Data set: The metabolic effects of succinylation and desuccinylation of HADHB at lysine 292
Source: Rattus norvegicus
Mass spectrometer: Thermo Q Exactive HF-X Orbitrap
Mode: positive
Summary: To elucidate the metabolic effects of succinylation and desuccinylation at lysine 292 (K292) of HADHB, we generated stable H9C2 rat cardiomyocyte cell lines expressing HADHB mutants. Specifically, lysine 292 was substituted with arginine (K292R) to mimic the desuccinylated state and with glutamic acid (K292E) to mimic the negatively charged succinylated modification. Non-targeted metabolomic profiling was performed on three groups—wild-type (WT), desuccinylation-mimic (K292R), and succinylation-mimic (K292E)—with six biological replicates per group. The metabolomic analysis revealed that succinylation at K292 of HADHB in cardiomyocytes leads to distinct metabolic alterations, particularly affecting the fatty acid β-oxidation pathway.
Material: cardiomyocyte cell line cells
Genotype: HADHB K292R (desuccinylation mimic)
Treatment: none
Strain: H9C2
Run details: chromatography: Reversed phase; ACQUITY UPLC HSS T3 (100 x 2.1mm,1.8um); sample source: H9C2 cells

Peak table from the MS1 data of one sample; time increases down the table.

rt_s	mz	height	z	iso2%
525	776.5578	6.9e6	1	-
525	313.9633	6.7e6	-	-
525	102.5325	6.6e6	-	-
525	205.0170	6.4e6	-	-
525	114.5585	6.3e6	-	-
525	391.2853	6.1e6	-	-
525	389.7274	6.1e6	-	-
525	394.7466	5.6e6	-	-
525	209.0133	5.5e6	-	-
525	399.2655	5.3e6	-	-
525	419.7539	4.9e6	-	-
525	392.2802	4.8e6	-	-
525	354.9908	4.8e6	-	-
525	99.5316	4.6e6	-	-
525	91.0093	4.4e6	-	-
525	504.3428	4.4e6	-	-
525	154.9782	4.3e6	-	-
525	143.9811	4.1e6	-	-
525	392.7853	4.1e6	-	-
525	185.0216	3.9e6	-	-
525	103.0506	3.6e6	-	-
525	371.2650	3.4e6	-	-
525	241.0501	3.4e6	-	-
525	344.2626	3.2e6	-	-
525	418.7491	3.2e6	-	-
525	432.7617	3.2e6	-	-
525	343.2871	3.1e6	-	-
525	160.9839	3.1e6	-	-
525	729.5954	3.0e6	-	-
525	98.9618	3.0e6	-	-
525	103.0320	2.9e6	-	-
525	702.5615	2.9e6	-	-
525	163.9905	2.9e6	-	-
525	151.5072	2.3e6	-	-
525	130.0350	2.2e6	-	-
525	438.2988	2.0e6	-	-
525	81.3933	2.0e6	-	-
525	407.3867	1.9e6	-	-
525	130.1592	1.7e6	-	-
525	445.4076	1.7e6	-	-
